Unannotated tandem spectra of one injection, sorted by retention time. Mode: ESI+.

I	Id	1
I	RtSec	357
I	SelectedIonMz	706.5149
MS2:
108.0804;50
115.0698;28
117.0858;82
137.1028;47
166.1246;55
175.1298;94
204.1516;49
233.1723;100
262.1957;32
365.1348;62

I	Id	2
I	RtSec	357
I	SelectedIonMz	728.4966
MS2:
108.0810;5
117.0875;6
166.1251;4
175.1292;4
215.1460;3
233.1716;4
724.9645;3
725.5504;5
726.0219;4
728.4974;100

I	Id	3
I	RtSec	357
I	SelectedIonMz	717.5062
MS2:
115.0703;47
117.0860;98
175.1296;50
185.1125;48
186.1210;100
215.1425;77
233.1736;49
244.1648;73
273.1862;47
302.2074;45

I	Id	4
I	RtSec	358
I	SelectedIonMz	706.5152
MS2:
108.0810;47
115.0710;28
117.0858;51
137.1026;40
166.1245;29
175.1302;100
204.1523;41
233.1719;78
262.1935;35
365.1351;53

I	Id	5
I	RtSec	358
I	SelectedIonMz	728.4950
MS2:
99.0744;4
108.0809;4
117.0861;8
175.1297;8
186.1211;4
233.1728;7
724.9662;5
725.5591;4
726.5353;5
728.4961;100

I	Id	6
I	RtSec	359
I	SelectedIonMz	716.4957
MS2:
117.0866;24
185.1120;20
186.1220;30
215.1424;19
244.1641;21
273.1856;20
713.4723;100
713.9720;94
714.4745;26
714.9729;21

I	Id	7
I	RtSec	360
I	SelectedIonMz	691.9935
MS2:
87.0372;11
99.0742;9
115.0706;8
117.0867;17
137.1022;7
233.1739;13
291.2148;8
688.4506;10
688.5197;10
689.5170;100

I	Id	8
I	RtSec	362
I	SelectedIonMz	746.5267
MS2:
117.0859;69
175.1324;38
186.1217;64
215.1434;100
244.1647;34
273.1870;47
302.2047;34
389.2541;32
447.2955;35
744.8418;91

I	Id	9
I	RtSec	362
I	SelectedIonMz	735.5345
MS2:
99.0746;32
108.0820;44
117.0863;74
137.1034;36
166.1246;55
175.1298;100
204.1530;34
233.1743;77
291.2167;43
733.5428;30

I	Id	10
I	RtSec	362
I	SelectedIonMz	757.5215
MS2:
117.0862;3
157.1184;3
175.1313;7
215.1438;4
233.1704;2
754.4938;3
754.5483;3
755.0416;4
755.5495;9
757.5161;100

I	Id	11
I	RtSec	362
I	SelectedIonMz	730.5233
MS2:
108.0792;38
115.0704;40
117.0866;68
137.1036;34
166.1238;37
175.1297;100
233.1734;56
291.2143;26
621.4176;23
728.4953;34

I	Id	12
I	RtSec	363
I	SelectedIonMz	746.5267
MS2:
117.0860;80
175.1308;54
186.1204;90
215.1429;100
233.1725;36
244.1657;72
273.1851;77
302.2067;46
331.2294;39
744.8447;73

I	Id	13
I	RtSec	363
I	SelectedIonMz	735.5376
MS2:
108.0805;55
117.0863;100
137.1034;41
157.1191;37
166.1231;40
175.1310;85
204.1519;77
233.1732;100
262.1937;42
291.2152;45

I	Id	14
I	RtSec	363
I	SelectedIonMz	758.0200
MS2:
108.0807;2
117.0872;6
175.1304;4
186.1228;3
447.2874;2
755.0365;4
755.5421;6
755.5769;7
756.5103;27
758.0207;100

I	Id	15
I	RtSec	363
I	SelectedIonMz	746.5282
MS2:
117.0866;74
175.1306;47
186.1219;85
215.1434;100
244.1647;70
273.1867;79
302.2078;59
447.2899;40
505.3343;35
744.8481;39

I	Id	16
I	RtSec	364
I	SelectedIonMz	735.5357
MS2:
108.0805;82
115.0714;48
117.0863;81
137.1025;55
166.1257;40
175.1303;100
204.1520;52
233.1738;81
262.1947;42
291.2172;45

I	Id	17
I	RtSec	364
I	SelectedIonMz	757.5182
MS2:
115.0699;1
117.0860;1
157.1152;1
186.1208;1
337.1026;1
754.5679;2
755.0441;4
755.5455;4
755.6033;3
757.5162;100

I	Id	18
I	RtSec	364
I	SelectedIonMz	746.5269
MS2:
117.0866;77
157.1008;53
175.1290;61
186.1212;73
215.1423;89
244.1634;100
273.1853;73
302.2066;39
447.2922;38
744.8438;45

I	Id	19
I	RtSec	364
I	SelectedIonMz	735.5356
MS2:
99.0756;35
108.0818;49
117.0855;69
137.1023;44
166.1240;32
175.1305;100
204.1505;63
233.1734;98
262.1942;43
291.2162;37

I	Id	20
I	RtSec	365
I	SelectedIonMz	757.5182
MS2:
117.0871;2
175.1338;2
186.1205;2
215.1435;2
337.1059;2
445.2314;2
755.0382;5
755.5405;4
755.5929;2
757.5168;100

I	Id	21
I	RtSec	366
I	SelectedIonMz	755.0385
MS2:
117.0867;66
273.1890;37
337.1052;54
338.1063;39
747.0264;38
751.4022;35
751.5351;37
751.6086;36
753.4849;100
755.0446;87

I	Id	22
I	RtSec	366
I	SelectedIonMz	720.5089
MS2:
87.0376;43
99.0738;27
108.0805;52
115.0703;28
117.0869;100
137.1010;31
166.1259;27
175.1309;97
233.1718;66
291.2111;24

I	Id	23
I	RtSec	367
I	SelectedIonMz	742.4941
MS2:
117.0859;25
175.1306;20
186.1210;26
233.1751;15
273.1882;16
429.3723;18
447.2886;19
739.5626;28
740.5766;18
742.4951;100

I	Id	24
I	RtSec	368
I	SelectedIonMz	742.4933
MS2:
99.0740;13
117.0850;20
175.1330;22
186.1221;12
233.1726;15
305.8720;13
429.3729;22
739.5629;34
740.5770;29
742.4922;100

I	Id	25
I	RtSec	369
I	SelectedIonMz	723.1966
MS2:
108.0816;44
115.0702;20
117.0858;100
137.1011;33
157.1193;21
166.1265;16
175.1311;86
233.1722;46
349.2563;24
721.5205;50

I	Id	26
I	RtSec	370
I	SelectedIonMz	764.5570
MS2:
99.0749;36
108.0815;32
117.0864;70
137.1022;47
166.1237;50
175.1319;100
195.1486;23
204.1540;27
233.1719;68
291.2165;41

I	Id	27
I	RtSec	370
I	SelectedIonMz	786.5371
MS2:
244.1659;5
337.1014;6
365.1342;15
471.3136;5
782.5710;6
783.5310;8
783.6004;11
783.8860;8
784.2006;6
786.5381;100

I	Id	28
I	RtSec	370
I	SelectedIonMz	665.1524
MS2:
108.0806;44
117.0860;100
175.1331;57
204.1510;27
233.1729;47
423.3647;27
661.3528;21
661.4661;23
661.9485;23
663.4532;54

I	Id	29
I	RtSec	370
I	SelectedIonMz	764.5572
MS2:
108.0810;26
115.0705;23
117.0865;63
137.1016;30
166.1239;41
175.1305;100
204.1529;39
233.1738;74
262.1953;31
291.2151;32

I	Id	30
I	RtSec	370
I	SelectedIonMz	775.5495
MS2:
115.0698;57
117.0866;97
175.1304;54
186.1216;100
215.1427;88
244.1614;81
302.2092;57
331.2277;61
389.2533;54
447.2960;59

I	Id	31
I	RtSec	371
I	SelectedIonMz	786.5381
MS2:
117.0863;4
186.1193;2
365.1342;12
366.1384;5
783.5268;3
783.5976;7
783.8689;3
784.0642;3
784.5530;7
786.5392;100

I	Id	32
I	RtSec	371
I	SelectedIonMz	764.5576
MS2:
108.0817;33
117.0854;70
137.1030;23
157.1200;20
166.1232;33
175.1304;98
204.1522;42
233.1729;100
262.1941;39
291.2167;42

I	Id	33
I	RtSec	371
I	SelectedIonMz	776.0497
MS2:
117.0862;66
175.1305;62
186.1222;92
215.1443;100
244.1641;90
273.1855;66
302.2056;63
447.2926;83
505.3346;55
621.4194;56

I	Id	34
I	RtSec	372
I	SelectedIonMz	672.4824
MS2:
87.0375;28
99.0753;54
108.0811;43
117.0878;56
137.1026;53
175.1292;100
205.1929;28
215.1466;42
233.1713;35
425.3744;52

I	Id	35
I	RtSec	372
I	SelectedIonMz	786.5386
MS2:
215.1441;2
273.1830;2
365.1348;5
783.5374;3
783.6007;3
783.8736;2
784.0605;7
784.2057;2
784.5589;5
786.5383;100

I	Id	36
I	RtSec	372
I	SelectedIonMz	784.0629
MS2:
81.0252;28
117.0861;32
244.1652;28
273.1852;27
302.2071;26
365.1371;100
621.4247;27
781.5694;28
781.6212;23
784.0601;62

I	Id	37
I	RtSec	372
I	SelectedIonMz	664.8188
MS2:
87.0378;27
99.0754;42
108.0831;33
117.0858;100
137.1040;59
157.1186;31
166.1253;31
175.1295;86
233.1735;59
661.4556;33

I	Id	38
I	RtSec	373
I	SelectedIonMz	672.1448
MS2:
101.0883;42
108.0804;100
117.0872;74
137.1012;57
157.1171;42
175.1311;71
186.1189;44
205.1938;43
215.1482;42
622.4149;36

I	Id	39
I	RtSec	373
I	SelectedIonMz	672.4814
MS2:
81.0249;40
108.0809;62
117.0869;75
137.1001;53
166.1259;60
175.1302;100
195.8023;52
215.1462;41
233.1706;68
447.2948;39

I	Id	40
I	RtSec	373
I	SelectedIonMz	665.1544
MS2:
99.0764;19
108.0802;33
117.0859;100
137.1019;25
157.1178;16
175.1293;78
195.1464;18
233.1742;33
291.2138;19
663.4764;25

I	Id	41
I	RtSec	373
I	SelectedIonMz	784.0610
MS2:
117.0872;35
166.1262;26
186.1190;47
233.1720;40
365.1346;94
389.2531;59
505.3415;30
781.5560;29
781.6139;50
784.0691;100

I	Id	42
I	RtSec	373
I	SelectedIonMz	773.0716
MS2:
117.0866;46
175.1306;58
186.1215;58
215.1432;75
244.1661;100
273.1843;58
302.2076;43
389.2488;42
621.4196;42
771.5167;87

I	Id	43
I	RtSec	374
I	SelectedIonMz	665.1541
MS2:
87.0379;31
108.0804;73
115.0718;36
117.0866;100
137.1032;68
166.1230;40
175.1286;73
233.1719;63
663.4592;36
663.5123;34

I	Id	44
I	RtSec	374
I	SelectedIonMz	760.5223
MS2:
87.0376;33
99.0745;38
108.0807;46
117.0864;93
137.1035;59
166.1237;37
175.1302;100
204.1517;47
233.1749;99
262.1956;59

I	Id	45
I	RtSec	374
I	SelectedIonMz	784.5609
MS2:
115.0707;27
117.0882;30
175.1322;33
244.1679;20
273.1885;28
302.2050;32
365.1374;33
447.2986;24
781.5450;21
784.5588;100

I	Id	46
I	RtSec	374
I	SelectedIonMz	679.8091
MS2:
244.1614;6
267.1779;5
337.1047;45
338.1075;11
365.1362;100
366.1396;25
367.1407;6
409.2681;7
438.2841;4
496.3358;5

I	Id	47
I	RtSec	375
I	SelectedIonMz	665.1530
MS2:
99.0758;21
108.0812;65
115.0715;22
117.0874;100
137.1030;57
166.1246;31
175.1293;85
233.1708;69
663.4651;36
663.5150;19

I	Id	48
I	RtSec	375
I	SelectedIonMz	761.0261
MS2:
87.0395;34
108.0823;40
115.0715;32
117.0863;65
137.1025;40
175.1302;100
204.1501;48
233.1730;89
262.1947;47
291.2175;35

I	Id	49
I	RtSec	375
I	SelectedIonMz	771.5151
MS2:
117.0863;59
157.1016;23
186.1213;53
215.1433;53
233.1740;31
273.1858;50
447.2943;38
505.3394;27
563.3730;29
771.5169;100

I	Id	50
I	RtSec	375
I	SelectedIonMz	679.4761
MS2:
117.0857;5
267.1812;5
273.1829;6
337.1037;47
338.1064;8
365.1352;100
366.1381;27
367.1433;5
467.3145;5
677.5272;5

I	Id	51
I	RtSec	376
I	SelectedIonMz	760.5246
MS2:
108.0800;42
115.0706;49
117.0862;94
137.1029;55
166.1241;35
175.1307;100
204.1519;54
233.1716;87
262.1941;44
291.2157;55

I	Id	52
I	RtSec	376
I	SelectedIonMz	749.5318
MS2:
87.0355;39
117.0858;100
137.1030;73
157.1173;28
175.1299;78
233.1721;56
337.1040;29
745.5088;65
745.8384;64
746.1865;27

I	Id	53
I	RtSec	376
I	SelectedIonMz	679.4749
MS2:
117.0856;5
337.1043;30
338.1071;9
365.1365;100
366.1386;24
367.1434;5
371.2389;4
409.2717;3
438.2899;4
677.4793;4

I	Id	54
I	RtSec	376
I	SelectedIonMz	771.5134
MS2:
117.0867;54
157.0990;32
175.1328;56
186.1205;40
215.1417;41
244.1645;60
273.1886;32
302.2085;35
505.3354;41
771.5161;100

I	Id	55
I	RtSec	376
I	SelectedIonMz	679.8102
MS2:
117.0867;5
186.1219;5
247.8256;5
267.1754;5
337.1035;41
338.1095;9
365.1354;100
366.1369;18
409.2742;8
409.7693;4

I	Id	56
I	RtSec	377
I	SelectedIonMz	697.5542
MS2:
105.0404;5
117.0888;5
302.2176;6
337.1150;6
339.2821;7
389.2527;6
409.2427;5
694.5336;9
695.5255;31
697.5571;100

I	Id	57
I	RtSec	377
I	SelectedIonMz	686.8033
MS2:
117.0868;23
137.1018;10
157.1168;11
166.1238;10
233.1768;14
283.2619;10
337.1047;13
641.4191;9
683.9620;9
686.7991;100

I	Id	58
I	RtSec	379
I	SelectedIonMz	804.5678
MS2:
117.0860;61
157.1196;65
175.1295;72
186.1216;99
215.1450;82
233.1743;78
244.1639;67
273.1843;100
447.2926;55
563.3640;59

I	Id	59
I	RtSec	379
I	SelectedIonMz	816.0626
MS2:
302.7154;3
409.2634;4
447.3011;4
621.4221;3
634.5833;3
813.0818;6
813.5798;8
814.0930;6
814.5583;34
816.0617;100

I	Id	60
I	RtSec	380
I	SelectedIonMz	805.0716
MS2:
117.0862;95
175.1308;93
186.1216;99
215.1433;100
233.1727;74
244.1640;90
389.2487;77
563.3765;72
621.4151;74
679.4550;87

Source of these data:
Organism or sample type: Homo sapiens
Acquired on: maXis
Material: skin
Clinical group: healthy
Title: DrugMetabolism
